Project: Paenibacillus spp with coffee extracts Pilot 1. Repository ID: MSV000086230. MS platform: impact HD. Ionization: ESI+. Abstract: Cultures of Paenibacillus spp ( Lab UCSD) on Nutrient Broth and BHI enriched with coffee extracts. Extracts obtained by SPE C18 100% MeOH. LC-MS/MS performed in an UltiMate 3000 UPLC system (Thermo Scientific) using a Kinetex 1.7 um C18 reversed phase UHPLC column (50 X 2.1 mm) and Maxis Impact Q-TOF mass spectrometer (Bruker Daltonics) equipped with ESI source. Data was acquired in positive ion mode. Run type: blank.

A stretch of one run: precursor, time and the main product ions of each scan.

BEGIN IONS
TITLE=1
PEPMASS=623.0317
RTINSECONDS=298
623.031 89
558.014 33
541.004 10
540.003 100
477.984 35
475.988 23
457.977 7
455.983 20
415.965 14
413.969 16
395.960 5
393.962 21
373.956 5
353.944 5
351.950 9
333.937 4
331.941 11
290.911 4
289.927 8
287.932 5
269.920 4
125.959 4
END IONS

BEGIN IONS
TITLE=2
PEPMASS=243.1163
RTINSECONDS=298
157.980 4
154.042 12
152.977 12
134.962 21
124.053 6
120.046 11
116.951 26
103.018 7
99.942 4
98.937 100
98.021 8
END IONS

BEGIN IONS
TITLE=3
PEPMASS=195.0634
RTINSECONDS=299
195.064 22
154.044 2
153.038 1
150.941 1
139.037 6
138.034 100
136.017 1
132.926 2
124.078 2
123.009 20
111.038 2
111.020 2
110.036 28
109.003 4
98.024 2
83.019 9
81.002 1
72.892 1
70.022 3
69.000 2
END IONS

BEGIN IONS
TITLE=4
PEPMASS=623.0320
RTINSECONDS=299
623.032 87
558.015 31
541.005 10
540.003 100
478.982 4
477.986 38
475.989 23
457.977 7
455.982 20
415.964 13
413.969 15
395.958 5
393.962 27
373.956 5
353.945 5
351.949 10
331.942 13
329.945 4
311.936 4
291.923 4
289.927 9
269.919 4
END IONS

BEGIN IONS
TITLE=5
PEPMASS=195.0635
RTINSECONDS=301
195.063 28
155.050 1
154.045 5
150.938 1
139.036 7
138.034 100
132.925 2
123.009 22
114.911 1
111.019 3
110.035 27
110.007 1
109.003 6
98.023 3
83.019 11
82.011 1
72.892 1
70.917 1
70.021 3
68.999 1
END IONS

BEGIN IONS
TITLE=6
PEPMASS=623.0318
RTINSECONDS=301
623.032 93
558.015 31
541.005 12
540.003 100
478.979 4
477.985 38
475.988 25
457.977 5
455.982 19
415.965 12
413.970 15
395.958 4
393.961 22
373.955 6
353.945 5
351.949 8
333.937 4
331.942 11
289.927 8
287.932 5
269.920 4
125.959 4
END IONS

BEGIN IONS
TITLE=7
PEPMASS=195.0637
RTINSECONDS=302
195.063 20
154.043 2
150.939 3
142.924 1
140.040 1
139.038 6
138.035 100
137.039 1
124.080 1
123.009 17
111.020 2
110.035 26
109.003 3
108.017 1
98.023 4
83.019 10
72.893 1
70.022 3
69.001 2
END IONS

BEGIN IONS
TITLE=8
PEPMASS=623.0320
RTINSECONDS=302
623.032 80
558.014 35
541.006 9
540.004 100
478.983 4
477.984 36
475.990 20
457.980 7
455.982 17
415.965 14
413.969 13
395.959 4
393.962 22
373.953 5
353.945 5
351.948 9
333.937 5
331.940 12
291.923 4
290.913 5
289.928 7
269.919 5
END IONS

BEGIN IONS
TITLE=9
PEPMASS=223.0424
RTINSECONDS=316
214.963 5
212.986 8
210.984 9
209.988 14
208.989 100
208.009 5
207.009 60
196.950 8
192.973 10
190.976 66
188.996 7
169.005 9
132.980 11
98.939 5
73.004 13
END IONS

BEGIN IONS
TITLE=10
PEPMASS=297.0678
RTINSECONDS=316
285.016 23
284.016 18
283.015 85
282.032 14
281.036 50
268.975 15
267.983 21
266.982 100
265.002 38
248.970 29
246.994 6
228.982 5
227.000 11
225.022 58
207.013 8
190.976 6
98.937 7
91.015 6
END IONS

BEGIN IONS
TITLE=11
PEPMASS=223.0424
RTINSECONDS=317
210.985 18
208.989 100
208.012 11
207.009 80
190.977 60
180.954 11
169.006 12
153.000 11
END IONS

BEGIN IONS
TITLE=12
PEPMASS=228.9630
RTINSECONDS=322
181.069 57
148.057 45
125.041 44
124.054 62
88.036 51
64.933 100
END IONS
